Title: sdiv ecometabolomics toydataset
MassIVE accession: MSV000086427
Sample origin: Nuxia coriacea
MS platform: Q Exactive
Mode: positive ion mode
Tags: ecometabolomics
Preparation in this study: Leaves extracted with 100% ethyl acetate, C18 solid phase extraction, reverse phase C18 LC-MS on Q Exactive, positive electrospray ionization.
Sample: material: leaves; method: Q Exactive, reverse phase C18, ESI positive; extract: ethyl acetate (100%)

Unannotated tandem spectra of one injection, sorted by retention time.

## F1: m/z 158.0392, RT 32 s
over 30%	79.0220,80.0254,116.0057
10 to 30%	80.0213,107.0005
up to 10%	61.0116,62.0149,63.9987,65.0020,76.9991,86.0043,95.0096,97.9946,107.9983,108.9953,117.0034,125.0109

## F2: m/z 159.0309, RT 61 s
over 30%	79.0220,81.0178
10 to 30%	116.0056
up to 10%	55.9354,61.0116,63.0074,63.9987,65.9945,72.9380,80.0255,86.0043,88.9691,90.9483,107.0004,107.9978,108.9966,117.0032,118.0019,128.9509,135.9455,146.9616,153.9563

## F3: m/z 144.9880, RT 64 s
over 30%	62.0195,79.0221,114.9866,123.9918,134.9201
up to 10%	61.0116,63.9988,70.9587,71.9300,72.9380,90.9483,105.9813,115.9818,116.9097,121.9666,122.0197,135.9196

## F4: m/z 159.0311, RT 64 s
over 30%	79.0221,81.0179
10 to 30%	116.0058
up to 10%	55.9354,61.0118,63.0074,63.9988,65.9947,72.9381,86.0043,90.9485,107.0006,107.9511,107.9982,108.9965,117.0035,118.0023,125.9613,128.9512,135.9457,146.9617,153.9564

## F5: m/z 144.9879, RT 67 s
over 30%	62.0194,79.0220,114.9865,123.9917,134.9199
up to 10%	60.0816,61.0116,63.0228,63.9987,70.9588,71.9301,72.9379,90.9484,100.0764,102.9479,105.9814,116.9097,121.9664,122.0195

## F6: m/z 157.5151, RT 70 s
over 30%	79.0221
10 to 30%	116.0058
up to 10%	61.0117,63.9987,76.9990,80.0213,80.0255,86.0044,107.0005,125.0107

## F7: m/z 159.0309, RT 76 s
over 30%	79.0219,81.0177,116.0056
10 to 30%	55.9353,107.0003,128.9509,135.9453
up to 10%	63.9986,65.9944,72.9379,86.0043,88.9691,89.9403,90.9483,107.9506,107.9978,108.9968,117.0032,117.9599,118.0018,146.9613,153.9558

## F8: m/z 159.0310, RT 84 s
over 30%	55.9354,79.0220,81.0178,116.0057,128.9510
10 to 30%	72.9381,107.0004,117.0033,135.9455,146.9615,153.9559
up to 10%	63.9987,86.0043,88.9692,89.9405,90.9484,107.9509,107.9980,108.9969,114.9718,118.0020,125.9614

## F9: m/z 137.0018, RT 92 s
over 30%	86.0043,107.0004,116.0056
10 to 30%	76.9990,95.0095
up to 10%	56.9657,67.0550,67.9934,78.0142,79.0220,81.0707,97.9952,107.9901,108.9951,109.1016,120.0020,125.0107

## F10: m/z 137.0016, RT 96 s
over 30%	86.0043,107.0004,116.0056
10 to 30%	76.9990,95.0094
up to 10%	56.9657,62.0192,67.0553,67.9938,78.0141,79.0219,81.0706,95.0861,97.9952,107.9898,108.9953,109.1015,125.0108

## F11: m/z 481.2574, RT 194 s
over 30%	159.0786,232.1077,481.2572
up to 10%	177.0885,233.1150,377.7840,377.8226

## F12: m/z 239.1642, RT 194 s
over 30%	55.0552,67.0551,69.0707,79.0550,81.0706,83.0499,93.0705,95.0499,95.0861,97.0654,105.0703,107.0861,109.0652,119.0857,221.1536,239.1631
10 to 30%	83.0862,91.0550,109.1017,111.0809,123.0806,175.1485

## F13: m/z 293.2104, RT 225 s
over 30%	55.0549,67.0547,79.0546,81.0702,83.0858,93.0699,95.0493,95.0856,105.0697,107.0854,109.1009,119.0852,163.1109,275.1992,293.2099
10 to 30%	69.0704,91.0543,109.0647,133.1006,145.1003,147.1158,149.0955

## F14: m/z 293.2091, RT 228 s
over 30%	67.0547,79.0545,81.0701,83.0857,91.0542,93.0698,95.0490,95.0854,105.0696,107.0852,151.1107,177.1265,275.1987,293.2093
10 to 30%	55.0548,69.0703,99.0802,109.1009,119.0852,133.1007,147.1159,257.1882

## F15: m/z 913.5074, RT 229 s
over 30%	457.2575
10 to 30%	165.0907,193.0857
up to 10%	95.0856,119.0858,123.0803,137.0959,153.0904,155.1062,171.1166,185.1324,225.1115,227.1281,231.1389,377.8438,903.5893

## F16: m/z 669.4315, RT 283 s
over 30%	62.9827,339.1917,357.2014
10 to 30%	257.1130,269.1125
up to 10%	52.9304,208.9542,217.0819,318.9382

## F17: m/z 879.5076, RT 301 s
over 30%	879.5073
10 to 30%	377.7966,377.8388,649.3173,721.4067
up to 10%	69.0300,243.0842,301.0896,385.1816,425.1777,573.6478,625.3239,833.4636

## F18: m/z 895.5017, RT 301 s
over 30%	649.3190,807.4195,895.4997
10 to 30%	425.1771,465.2059,737.3976,861.4877
up to 10%	91.0396,184.0604,243.0849,287.7093,301.0885,313.0867,373.1108,396.8092,459.7566,625.3170,703.3622,773.4378

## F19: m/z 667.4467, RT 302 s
over 30%	229.0750,247.0855,335.1888,353.2002
10 to 30%	199.0643,211.0641,371.2119
up to 10%	56.9656,181.0542,185.0493,201.0800,213.0793,217.0761,231.0900,243.0904,252.0918,261.1007,286.0035,320.3288,383.1723,507.3039,655.2534

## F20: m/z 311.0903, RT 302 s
over 30%	247.0477,265.0583,270.0639
10 to 30%	116.9849,131.0005,158.9952,173.0109,174.9900
up to 10%	127.0053,143.0004,144.9798,145.0157,155.0002,157.0155,161.0111,162.9904,177.0057,189.0058,229.0358,288.0742

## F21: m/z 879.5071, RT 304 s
over 30%	879.5062
10 to 30%	377.8298,425.1784,609.2869,833.4585
up to 10%	65.9042,80.1075,149.1458,301.0913,377.7893,385.1831,490.3704,721.4139,751.3860,845.4908

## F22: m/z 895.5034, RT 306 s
over 30%	609.2891,895.4984
10 to 30%	425.1799,737.4020
up to 10%	97.9062,133.8260,199.1784,203.2299,224.8416,301.0899,551.7032,656.1478,849.4551,861.4949,875.2376

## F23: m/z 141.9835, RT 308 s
over 30%	118.9676
10 to 30%	56.9430,59.9312,76.9989,86.0043,87.0021,98.0137,113.9638
up to 10%	59.0612,60.0452,70.9580,72.9380,77.9968,89.0086,90.9482,95.0095,96.0072,100.9574,141.9832

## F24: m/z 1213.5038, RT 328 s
over 30%	607.2556
10 to 30%	519.2408,547.2347
up to 10%	419.2257,445.2036,446.2101,447.2169,474.2024,475.2095,487.2137,491.2016,579.2602

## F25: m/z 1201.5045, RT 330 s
over 30%	595.2556
10 to 30%	535.2348,607.2546
up to 10%	86.0611,98.0148,145.0985,272.9024,395.2640,435.2186,462.2056,475.2109,479.2468,493.2263,507.2397,567.2609,579.2542,933.6395,1172.1047

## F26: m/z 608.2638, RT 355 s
over 30%	503.2463,608.2609
10 to 30%	475.2120,548.2402,549.2490
up to 10%	316.0197,446.2047,476.2169,521.2552

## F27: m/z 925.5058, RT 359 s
over 30%	597.4120,761.4592,925.5060
up to 10%	106.9120,153.0695,160.8282,168.1644,168.1948,377.7701,377.8135,541.3858,577.3984

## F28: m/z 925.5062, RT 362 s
over 30%	597.4131,761.4605,925.5076
up to 10%	541.3878

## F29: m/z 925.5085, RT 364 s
over 30%	597.4141,925.5094
10 to 30%	761.4621
up to 10%	541.3876

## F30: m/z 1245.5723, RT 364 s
over 30%	609.2722
10 to 30%	531.2401,591.2622
up to 10%	457.2380,459.2202,461.1983,475.2143,476.2219,477.2263,485.2361,486.2063,489.2269,499.2126,503.2476,513.2290,515.2485,521.2617,549.2502,550.2605,559.2363,577.2473

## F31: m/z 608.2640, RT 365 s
over 30%	503.2456,549.2509,608.2634
10 to 30%	475.2133,488.2213,521.2581,548.2419
up to 10%	404.2082,405.2086,420.2326,447.2206,448.2272,449.2345,452.2197,460.2260,462.2063,473.1945,476.2189,477.2198,501.2281,502.2347,536.2446

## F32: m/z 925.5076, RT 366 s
over 30%	597.4133,925.5071
10 to 30%	761.4609
up to 10%	443.9792,445.3863,541.3906

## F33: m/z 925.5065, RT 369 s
over 30%	597.4120,925.5062
10 to 30%	761.4589

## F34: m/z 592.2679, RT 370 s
over 30%	459.2186,533.2553,592.2688
10 to 30%	460.2271
up to 10%	431.1850,433.2409,444.1943,445.2029,446.2120,461.2332,473.2334,487.2497,491.2446,492.2531,504.2496,505.2256,517.2246,519.2407,532.2454,549.2489,560.2391,577.2446

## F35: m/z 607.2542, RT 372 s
over 30%	607.2559
10 to 30%	547.2383,575.2302
up to 10%	56.9454,377.8260,377.9008,491.2157,503.2471,519.2437,529.2248,531.2388,548.2399,549.2130,557.2177,579.2656,586.5871

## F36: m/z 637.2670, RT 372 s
over 30%	503.2470,531.2401,591.2609,637.2654
10 to 30%	91.9729,459.2154,559.2350
up to 10%	320.0486,452.9232,457.2375,460.2256,472.2304,475.2032,485.2347,486.2056,487.2438,515.2440,561.2239,579.2797,609.2686

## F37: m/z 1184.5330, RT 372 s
over 30%	533.2563,592.2676,593.2766
10 to 30%	459.2186,460.2252,461.2332,591.2619,594.2794
up to 10%	433.2388,447.2169,473.2335,474.2417,487.2479,488.2535,505.2221,519.2401,520.2473,531.2404,532.2440,534.2568,560.2427,577.2448

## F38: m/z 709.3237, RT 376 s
over 30%	709.3237
10 to 30%	377.8130,649.3019
up to 10%	250.8997,275.3339,348.9273,377.7731,377.8590,460.2273,461.2338,533.2513

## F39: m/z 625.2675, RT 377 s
over 30%	592.2699,593.2441,608.2655,625.2675
10 to 30%	377.8179,377.8575
up to 10%	105.0529,174.1068,206.0886,257.8251,325.8277,398.9817,459.2198,460.2282,505.2283,519.2403,533.2094,565.2422,596.3793,607.2549,615.5858

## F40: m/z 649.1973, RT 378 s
over 30%	489.1595,589.1762,649.1942
up to 10%	73.9210,343.2629,382.9043,401.9467,466.1923,489.2271,501.1209,516.1469,532.1800,547.3943

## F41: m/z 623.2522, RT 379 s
over 30%	623.2534
10 to 30%	377.8519,563.2311,591.2225
up to 10%	78.9716,125.9441,178.0486,306.2326,377.8129,531.2170,550.2194

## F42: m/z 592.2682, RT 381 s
over 30%	459.2188,592.2672
10 to 30%	460.2259,533.2552
up to 10%	433.2404,461.2332,491.2464,492.2519,517.2250,519.2399,526.6564,532.2460,560.2390,577.2451

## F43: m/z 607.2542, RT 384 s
over 30%	477.3192,607.2548
10 to 30%	547.2335
up to 10%	195.0995,209.1151,224.2256,293.2084,323.1384,329.1748,365.2304,377.7841,377.8248,377.8646,407.1881,435.1860,465.3214,488.2217,499.0721,546.4808,575.2291,579.2592,589.4445

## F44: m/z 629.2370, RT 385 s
over 30%	629.2391
10 to 30%	525.2267,553.2250
up to 10%	184.0248,305.2260,315.1956,352.1963,353.2312,379.2017

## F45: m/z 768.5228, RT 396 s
over 30%	768.5237
10 to 30%	201.0370,203.0529
up to 10%	91.9732,95.0112,112.0134,113.0215,151.0731,185.0429,221.0807,295.1184,313.1311,320.2564,330.1529,390.2998,404.3149,426.9039,498.3075,554.3339,572.4641,582.3637,750.5156

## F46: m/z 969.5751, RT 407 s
over 30%	969.5739
10 to 30%	843.4695,883.4995,923.5307
up to 10%	201.0385,222.1289,247.2216,347.0957,406.3413,627.2621,659.3596

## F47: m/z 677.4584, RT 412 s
over 30%	519.3654,573.4116,677.4591
10 to 30%	631.4176
up to 10%	67.0891,138.0289,182.0504,207.0995,211.0581,220.8535,313.2696,507.3669,643.4531

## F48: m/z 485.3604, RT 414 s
over 30%	485.3615
10 to 30%	377.7986,377.8394
up to 10%	113.0154,113.9992,221.1736,377.7561

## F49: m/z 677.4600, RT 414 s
over 30%	519.3649,677.4570
10 to 30%	631.4149,643.4504
up to 10%	56.8942,110.8488,138.0298,202.9216,297.1304,368.0704,409.0132,435.2305,507.3644,535.3377,538.7136,563.3918,607.4157,613.4093,641.7303,659.4478

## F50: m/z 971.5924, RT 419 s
over 30%	971.5913
10 to 30%	347.0965,659.3622,843.4680,953.5836
up to 10%	91.9797,185.0441,363.0902,405.1358,453.6845,463.1422,547.2359,697.3339,731.3820,787.0842,801.4585,883.5009

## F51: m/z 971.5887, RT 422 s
over 30%	843.4691,971.5848
10 to 30%	587.2289
up to 10%	77.0611,377.8240,377.8658,425.1779,659.3577,689.5984,712.4977,892.5372,898.3689

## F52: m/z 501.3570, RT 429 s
over 30%	375.2872,501.3531
10 to 30%	377.8173
up to 10%	79.9638,229.8611,260.2368,377.8625,393.0794,435.0071

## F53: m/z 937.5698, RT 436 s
over 30%	507.2390,609.2702,937.5669
10 to 30%	493.2219,521.2579,549.2499,695.3075
up to 10%	475.2147,481.2261,489.2282,494.2312,526.2590,539.2318,554.2521,581.2733,591.2621,627.2812,635.2902,677.2957,694.2991,903.5636,919.5532

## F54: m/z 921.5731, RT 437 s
over 30%	921.5717
10 to 30%	493.2229,507.2393,609.2697
up to 10%	64.8915,96.9213,102.9760,241.9413,343.8554,433.2002,445.0432,447.2168,449.1997,494.2301,495.2422,521.2554,539.2285,549.2501,567.2621,581.2761,795.4268,861.5538

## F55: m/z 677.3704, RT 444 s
over 30%	677.3693
10 to 30%	461.2333,617.3448
up to 10%	84.1021,86.0577,161.1181,250.2949,340.8483,364.9307,367.0674,460.2252,533.2527

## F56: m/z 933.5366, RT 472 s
over 30%	915.5251,933.5359
10 to 30%	505.2194,517.2238,532.2086,568.2339,618.2477,655.2386
up to 10%	377.8101,377.8547,474.2066,489.1918,491.2476,518.2303,520.2463,529.2230,533.2559,545.2201,559.2357,567.2201,577.2415,605.2390

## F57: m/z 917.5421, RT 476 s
over 30%	474.2051,533.2168,917.5427
10 to 30%	473.1949,475.2126,487.2160,506.2321,519.1954,534.2252,561.2502,589.2433,620.2615
up to 10%	445.2042,446.2127,447.2196,448.2254,488.2197,547.2334,607.2576,649.2640,885.5487,899.5339

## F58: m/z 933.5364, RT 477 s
over 30%	545.2177,605.2401,933.5377
10 to 30%	377.8449,517.2211,573.2117,915.5134
up to 10%	137.1108,180.1715,276.2593,377.8042,377.8942,457.8735,499.2131,518.2252,529.2209,564.1160,848.7707

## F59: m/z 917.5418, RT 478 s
over 30%	474.2050,917.5418
10 to 30%	473.1943,487.2132,506.2325,533.2165,839.5108,899.5316
up to 10%	446.2138,475.2112,501.2311,517.2253,519.1948,529.2244,534.2258,545.2191,547.2359,561.2484,589.2453,607.2562,620.2630,885.5511

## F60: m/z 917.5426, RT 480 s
over 30%	487.2136,501.2295,529.2235,589.2455,917.5430
10 to 30%	473.1909,474.2032,561.2258,621.2344
up to 10%	445.2044,459.2227,472.1922,475.2138,515.2096,517.2236,533.2140,545.2141,639.2469,675.2781,883.5354,885.5484,899.5331

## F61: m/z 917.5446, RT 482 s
over 30%	589.2487,639.2465,917.5444
10 to 30%	474.2060,487.2155,529.2301,533.2177,561.2124,621.2360
up to 10%	377.8573,445.2053,473.1995,475.2139,501.2295,506.2336,534.2309,545.2209,579.2289,620.2687,638.2374,885.5510,899.5439

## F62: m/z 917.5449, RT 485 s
over 30%	545.2184,605.2419,639.2463,917.5453
10 to 30%	377.8841,474.2043,517.2249,518.2286,529.2253,533.2184,561.2121,621.2386,899.5269
up to 10%	377.8409,377.9477,487.2158,490.2367,499.2179,501.2292,527.2101,573.2120,620.2617

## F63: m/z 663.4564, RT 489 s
over 30%	57.0711,327.0797,383.1425,439.2056,495.2684,551.3317,607.3945,663.4562
up to 10%	91.0552,147.1175,251.0481,280.1828,282.1499,297.1380,377.8077,377.8469,377.9039,378.0168,516.9020,607.2955
